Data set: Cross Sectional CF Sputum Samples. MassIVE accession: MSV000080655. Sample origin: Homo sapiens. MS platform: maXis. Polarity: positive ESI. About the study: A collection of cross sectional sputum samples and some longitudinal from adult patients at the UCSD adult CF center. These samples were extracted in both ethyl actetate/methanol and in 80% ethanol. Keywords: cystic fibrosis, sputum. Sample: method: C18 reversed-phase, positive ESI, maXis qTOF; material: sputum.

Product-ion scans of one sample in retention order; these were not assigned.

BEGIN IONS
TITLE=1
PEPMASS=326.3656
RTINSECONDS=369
85.946 18
97.971 21
100.076 33
106.088 25
109.119 20
127.127 18
133.035 19
142.870 25
156.146 33
158.108 21
159.072 17
171.042 24
184.180 109
185.045 24
185.187 45
186.199 443
187.201 47
187.228 20
188.203 28
192.110 21
203.776 20
222.751 21
225.090 22
249.829 21
268.837 23
273.111 31
284.286 16
311.296 28
323.872 31
324.692 18
326.365 999
END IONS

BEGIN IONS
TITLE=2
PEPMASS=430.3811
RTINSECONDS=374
81.031 41
82.033 32
85.002 54
85.994 38
95.046 48
107.054 42
134.048 46
134.968 34
136.052 60
140.963 38
155.132 58
165.065 68
171.107 42
173.103 33
183.014 32
185.139 49
186.131 43
191.084 36
198.989 44
226.084 39
256.055 43
271.141 45
272.137 31
302.156 37
311.282 999
311.345 39
312.288 193
313.256 48
327.906 36
330.308 35
369.293 34
370.291 34
396.361 37
415.214 32
428.365 67
430.377 33
END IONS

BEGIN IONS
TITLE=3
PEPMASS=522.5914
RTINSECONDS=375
95.052 53
104.073 113
113.029 34
124.969 46
142.028 50
147.074 35
172.024 43
173.001 46
184.049 309
185.050 34
233.136 246
256.253 35
269.164 36
270.260 457
270.301 44
271.269 51
271.301 44
272.270 77
272.311 34
277.164 137
281.170 44
303.142 56
327.171 43
339.273 35
340.341 38
341.295 34
341.361 44
342.299 34
353.291 36
381.029 46
388.372 35
468.374 34
506.351 38
519.379 36
520.427 68
522.592 999
END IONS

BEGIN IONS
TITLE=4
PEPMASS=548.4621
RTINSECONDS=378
88.039 193
107.014 83
117.056 121
119.052 117
133.040 95
133.056 119
160.102 106
184.048 185
192.064 115
194.086 95
205.101 142
208.989 146
212.099 85
217.132 112
219.154 999
220.155 678
221.161 123
226.234 129
227.174 117
249.070 83
262.184 114
270.264 689
270.748 83
271.267 112
272.268 102
288.278 155
289.286 93
305.193 316
310.189 106
314.109 100
337.129 97
440.935 85
461.261 151
532.514 83
546.452 119
548.462 908
END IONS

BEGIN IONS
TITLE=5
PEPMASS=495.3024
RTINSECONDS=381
95.054 575
98.950 519
124.971 439
140.056 456
144.876 400
154.985 591
155.990 591
184.040 360
197.072 575
223.108 464
224.086 479
230.974 343
241.084 392
243.982 487
258.268 368
267.249 432
268.280 368
295.059 375
298.298 560
299.233 312
303.281 320
308.255 328
321.334 999
339.341 392
340.396 328
341.295 392
342.299 384
458.365 296
477.285 432
479.396 343
480.476 312
492.540 320
493.322 360
493.539 352
END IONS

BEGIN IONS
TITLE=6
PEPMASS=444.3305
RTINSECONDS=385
84.891 110
107.053 95
111.888 184
117.079 246
154.995 239
156.111 187
165.063 140
171.118 176
172.063 84
185.128 191
192.971 147
199.151 253
217.094 125
231.192 195
242.273 184
252.249 136
261.115 129
298.298 125
299.133 184
299.298 180
300.286 264
315.173 198
323.104 162
323.722 257
327.280 169
385.161 99
396.227 147
436.209 176
441.853 151
444.327 999
END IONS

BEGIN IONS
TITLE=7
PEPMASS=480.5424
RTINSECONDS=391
114.061 124
124.086 96
134.055 117
142.915 106
151.072 88
174.122 106
183.913 132
187.188 103
214.197 117
214.253 94
216.880 52
223.037 87
225.024 85
228.213 128
240.106 88
242.273 114
243.265 69
256.246 186
256.285 112
258.252 94
296.115 108
297.094 67
299.050 99
300.066 79
337.099 69
341.292 74
357.854 69
363.206 76
368.946 72
383.899 83
386.728 63
420.199 65
436.695 50
477.513 54
478.535 81
480.544 999
END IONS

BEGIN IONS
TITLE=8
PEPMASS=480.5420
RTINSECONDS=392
86.998 113
126.023 118
133.063 110
155.117 74
179.052 92
195.087 86
209.098 82
213.090 111
215.124 68
220.101 91
221.134 92
223.093 111
226.025 101
227.177 89
228.216 198
236.127 113
237.149 82
239.128 118
242.268 74
251.126 86
256.250 74
256.281 87
266.097 77
266.989 82
283.168 99
299.051 70
299.343 62
309.891 84
310.297 70
310.802 72
382.214 87
421.958 63
437.186 80
461.375 63
478.704 67
480.541 999
END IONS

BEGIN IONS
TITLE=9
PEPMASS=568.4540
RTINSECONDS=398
88.035 324
96.087 124
104.079 218
109.042 130
125.029 122
133.058 126
156.081 135
169.061 465
169.093 184
181.026 203
181.066 135
199.039 120
215.102 128
223.066 139
236.051 126
246.994 137
257.081 166
260.782 137
265.262 149
271.177 132
276.305 120
282.276 143
290.833 117
297.155 154
297.269 128
298.296 999
299.301 297
311.286 126
313.257 128
326.289 122
332.321 137
402.153 117
421.513 117
499.397 117
521.388 117
568.453 954
END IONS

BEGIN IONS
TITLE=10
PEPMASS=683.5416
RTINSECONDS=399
117.058 37
153.050 38
181.001 121
184.053 63
239.041 87
245.075 41
269.122 61
283.094 57
295.096 64
313.108 132
327.121 38
353.256 443
354.260 201
369.174 690
370.178 98
370.234 42
495.259 134
496.260 56
551.325 120
552.323 70
554.242 38
557.206 266
558.207 62
581.242 38
607.382 137
608.391 113
613.267 615
614.272 140
663.452 101
664.457 53
665.464 60
668.522 51
669.330 999
670.336 358
676.027 38
680.416 44
END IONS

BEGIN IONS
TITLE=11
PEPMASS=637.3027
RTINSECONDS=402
113.029 92
115.049 111
117.043 105
150.985 83
153.078 81
155.045 122
189.143 140
212.270 83
225.093 102
233.158 102
239.025 180
240.217 98
258.054 81
259.192 95
262.097 83
283.095 90
314.278 113
337.008 555
337.049 90
339.275 86
356.032 99
371.137 83
393.075 520
394.079 95
469.110 90
525.179 363
526.184 215
533.308 84
537.641 102
581.242 999
581.324 87
581.373 98
582.240 513
584.257 89
635.699 96
637.298 426
END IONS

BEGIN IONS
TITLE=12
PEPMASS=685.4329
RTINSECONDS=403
83.012 42
115.014 39
166.068 44
184.049 199
191.155 49
198.056 40
239.038 126
241.049 75
242.060 42
284.112 41
295.105 44
331.907 38
353.256 140
353.302 46
354.260 40
355.271 44
369.173 119
425.247 40
482.312 40
494.283 55
509.671 45
553.319 95
557.202 51
577.353 38
608.381 69
609.382 66
610.407 45
613.264 77
613.360 52
614.264 59
629.395 61
665.465 53
669.334 141
670.326 67
683.375 42
685.432 999
END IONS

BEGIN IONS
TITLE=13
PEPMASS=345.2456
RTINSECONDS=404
92.090 79
100.992 55
107.029 127
109.046 71
114.059 100
115.983 67
133.053 127
159.140 68
183.167 55
196.183 62
198.203 87
206.125 100
210.195 60
212.218 999
213.217 131
214.198 74
214.227 87
240.233 79
240.914 38
242.169 76
242.229 138
243.237 59
244.128 105
247.213 123
248.133 74
248.155 63
256.240 79
259.141 54
265.115 81
281.171 41
288.279 71
307.077 55
END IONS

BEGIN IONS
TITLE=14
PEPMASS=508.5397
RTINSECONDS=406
86.021 21
97.029 22
111.049 23
113.099 25
127.121 25
167.844 30
177.099 21
194.136 22
198.092 20
211.078 30
213.030 21
219.085 21
237.137 21
251.189 22
256.247 202
257.248 47
261.206 22
262.123 24
270.297 24
284.276 34
294.773 31
296.283 21
298.319 21
312.317 23
333.314 21
340.342 32
340.419 20
354.369 27
363.153 23
363.760 21
382.393 39
452.058 24
491.437 23
499.663 25
506.727 22
508.539 999
END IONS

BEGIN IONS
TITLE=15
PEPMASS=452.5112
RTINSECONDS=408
86.060 103
88.040 78
98.060 84
102.064 85
119.052 52
128.004 76
148.995 68
154.988 71
165.035 72
165.089 76
173.111 54
186.196 64
189.067 76
200.174 61
203.088 54
214.090 77
221.102 71
223.117 61
228.209 61
245.154 52
256.005 78
256.246 71
283.258 72
285.168 48
285.277 85
312.314 60
319.359 71
328.285 65
335.980 59
340.345 56
350.208 80
416.392 50
418.982 63
448.864 69
450.369 71
452.507 999
END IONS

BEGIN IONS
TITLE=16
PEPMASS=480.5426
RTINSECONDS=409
87.007 49
88.034 35
95.993 41
102.056 37
109.067 52
133.074 45
154.983 42
189.138 37
201.182 41
205.175 41
228.212 42
228.242 46
236.142 36
249.161 33
254.277 53
256.240 112
257.259 60
278.129 46
284.276 50
285.276 33
292.153 47
295.186 39
296.321 51
298.288 45
322.100 50
350.305 52
411.371 41
414.914 35
442.125 53
447.803 35
451.297 35
458.667 37
460.363 35
465.220 39
475.491 36
480.542 999
END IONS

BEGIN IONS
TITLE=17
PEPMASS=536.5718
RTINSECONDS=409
83.028 78
88.046 119
93.991 99
128.096 84
137.102 75
149.997 84
173.058 92
199.129 81
206.882 71
209.061 77
223.040 72
248.126 82
251.180 71
281.278 89
282.264 444
283.268 155
284.278 136
299.049 81
299.292 119
307.106 96
310.290 91
315.085 101
347.423 81
356.047 71
364.165 75
382.167 79
395.060 72
418.994 74
419.260 72
470.553 82
476.512 69
478.126 77
482.522 86
498.273 69
534.598 91
536.569 999
END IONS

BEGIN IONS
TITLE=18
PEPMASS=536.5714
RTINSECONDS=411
93.037 106
123.009 89
132.076 106
133.033 88
133.056 125
163.125 91
167.082 95
187.887 105
208.116 113
218.082 100
254.267 86
256.291 96
264.112 142
268.284 88
270.257 110
271.308 91
281.278 115
282.263 817
283.273 257
284.281 324
298.292 100
299.290 430
310.297 96
329.207 100
340.346 98
355.083 123
361.291 111
386.091 106
438.246 93
460.866 111
464.214 95
492.547 100
507.528 111
534.563 95
534.607 98
536.570 999
END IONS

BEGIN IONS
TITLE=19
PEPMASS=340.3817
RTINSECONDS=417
83.922 120
97.048 102
105.000 41
105.034 41
107.070 92
120.997 123
148.060 89
154.103 79
197.058 66
228.071 92
242.097 85
252.252 66
282.131 62
296.132 85
297.324 49
300.190 84
316.735 64
324.319 105
338.334 57
340.383 999
END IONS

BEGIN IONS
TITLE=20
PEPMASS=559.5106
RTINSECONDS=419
93.026 117
145.075 119
149.097 129
173.048 121
177.093 129
195.101 133
197.053 119
199.182 121
203.065 150
237.137 131
240.083 113
249.086 100
257.087 86
258.051 113
269.236 74
281.287 127
299.285 100
301.200 98
307.105 104
350.323 82
357.331 127
374.423 98
398.367 88
410.053 78
429.237 76
434.289 76
446.248 76
461.921 121
474.412 82
488.321 86
501.384 92
531.560 76
551.857 94
551.923 92
557.447 100
559.512 999
END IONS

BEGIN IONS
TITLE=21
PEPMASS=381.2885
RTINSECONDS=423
68.069 340
89.024 330
105.961 502
107.049 256
109.070 999
110.068 314
111.011 340
123.083 330
158.160 293
186.207 167
242.221 188
242.264 424
243.271 220
249.167 173
252.116 256
258.041 330
268.033 277
281.267 267
312.138 330
321.134 256
322.232 256
324.320 424
338.334 241
343.123 246
360.332 162
363.319 220
END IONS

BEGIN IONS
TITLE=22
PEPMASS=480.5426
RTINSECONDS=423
71.046 35
103.061 28
111.048 36
124.072 28
151.070 30
182.992 27
221.119 32
225.060 61
228.215 28
228.257 38
230.062 32
240.174 27
241.204 56
242.265 29
256.244 49
256.280 65
257.255 34
265.776 34
267.126 29
268.251 41
280.282 29
283.264 29
284.279 32
290.016 30
339.282 27
347.293 40
352.701 28
366.190 29
382.299 28
383.427 31
385.150 31
434.194 27
451.529 28
478.527 61
478.578 29
480.543 999
END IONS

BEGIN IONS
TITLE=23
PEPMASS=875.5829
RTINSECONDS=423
86.063 95
91.022 89
115.925 92
124.967 102
139.060 93
146.955 103
162.204 100
171.839 89
184.051 999
185.056 108
185.073 87
221.057 89
323.690 89
323.948 100
324.091 95
381.291 194
401.352 105
404.157 99
476.267 90
519.433 92
543.297 92
578.350 105
621.421 102
666.585 90
740.197 106
808.572 112
809.594 127
813.573 130
817.587 123
820.613 133
859.634 93
871.612 146
872.624 384
873.622 452
873.731 89
875.586 539
END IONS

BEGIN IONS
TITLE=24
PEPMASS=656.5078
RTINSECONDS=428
96.020 47
101.024 51
105.040 47
106.041 50
117.060 62
121.028 55
121.070 49
151.050 44
156.877 52
161.035 81
162.039 98
163.051 80
177.089 98
179.045 83
189.031 92
197.060 86
202.096 43
207.044 213
208.044 80
225.056 999
226.056 69
227.069 54
243.067 146
264.108 51
265.112 97
282.118 45
283.251 66
295.175 58
308.286 47
355.200 120
357.208 47
468.347 49
489.309 71
528.347 51
545.380 45
656.505 56
END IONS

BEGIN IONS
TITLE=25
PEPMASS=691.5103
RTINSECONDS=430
97.069 112
115.083 102
121.070 120
126.067 90
130.068 96
170.027 88
183.069 158
184.049 719
185.058 115
185.082 85
191.158 88
197.103 93
206.099 123
207.047 90
241.052 201
257.132 105
269.124 94
283.247 97
310.272 123
321.904 94
352.242 97
372.198 90
383.314 83
449.234 85
513.339 93
524.438 85
537.470 91
577.375 128
579.369 109
581.751 94
583.353 99
584.545 85
607.394 145
688.437 153
689.493 385
691.508 999
END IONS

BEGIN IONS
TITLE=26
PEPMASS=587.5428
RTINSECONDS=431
97.068 101
107.014 114
115.044 112
145.974 107
150.065 91
150.950 120
163.041 110
166.078 91
177.062 84
179.081 98
181.029 77
225.057 108
275.100 89
283.244 96
301.076 100
303.218 86
312.293 75
314.270 84
334.200 87
338.100 80
352.727 101
390.199 110
391.170 105
438.400 79
439.324 105
447.138 93
474.312 79
479.271 101
492.300 98
500.440 108
521.270 80
529.439 73
530.368 96
548.281 86
574.105 87
587.545 999
END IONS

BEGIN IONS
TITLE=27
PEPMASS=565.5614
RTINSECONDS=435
77.961 123
119.059 130
121.074 113
133.051 115
137.009 117
137.105 109
160.918 136
163.054 109
197.061 102
212.847 102
216.122 100
218.088 102
251.265 109
254.230 123
264.248 128
277.089 134
281.101 119
281.214 123
281.283 288
282.267 999
283.268 201
284.271 107
300.299 107
301.293 104
309.309 209
310.297 529
311.296 107
327.325 297
328.336 107
449.260 115
503.337 159
522.538 144
548.374 113
563.240 107
563.365 109
565.556 109
END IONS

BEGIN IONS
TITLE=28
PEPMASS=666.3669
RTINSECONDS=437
87.009 135
138.033 140
146.992 139
161.106 114
184.049 187
215.125 125
241.042 147
243.160 121
244.119 156
279.102 152
280.104 175
283.250 151
311.279 187
335.167 272
336.170 133
377.080 111
433.143 213
438.750 113
453.118 121
454.110 177
495.257 216
496.254 478
509.180 589
510.111 118
510.179 145
517.334 140
545.757 118
551.326 488
552.319 294
565.245 441
607.387 139
621.305 999
622.309 727
645.295 119
663.491 111
666.370 114
END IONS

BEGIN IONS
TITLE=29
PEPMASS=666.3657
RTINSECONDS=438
94.041 166
184.049 261
206.216 170
243.163 229
251.072 177
271.200 240
272.200 168
279.099 294
283.250 345
284.250 243
335.166 236
336.162 166
362.320 168
383.128 175
439.195 282
447.168 184
453.117 280
495.260 999
496.264 443
496.566 189
497.263 205
509.177 383
510.179 430
551.324 712
552.330 378
565.232 271
607.390 364
608.392 180
621.305 980
622.307 388
624.325 177
645.300 194
646.301 219
662.469 201
663.452 360
664.462 229
END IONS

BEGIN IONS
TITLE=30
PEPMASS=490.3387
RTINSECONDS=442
242.267 22
249.051 153
250.050 22
270.301 12
305.117 415
306.119 63
307.121 17
361.183 999
362.185 254
363.190 35
417.247 405
417.301 14
418.249 131
419.257 15
473.311 113
474.315 33
END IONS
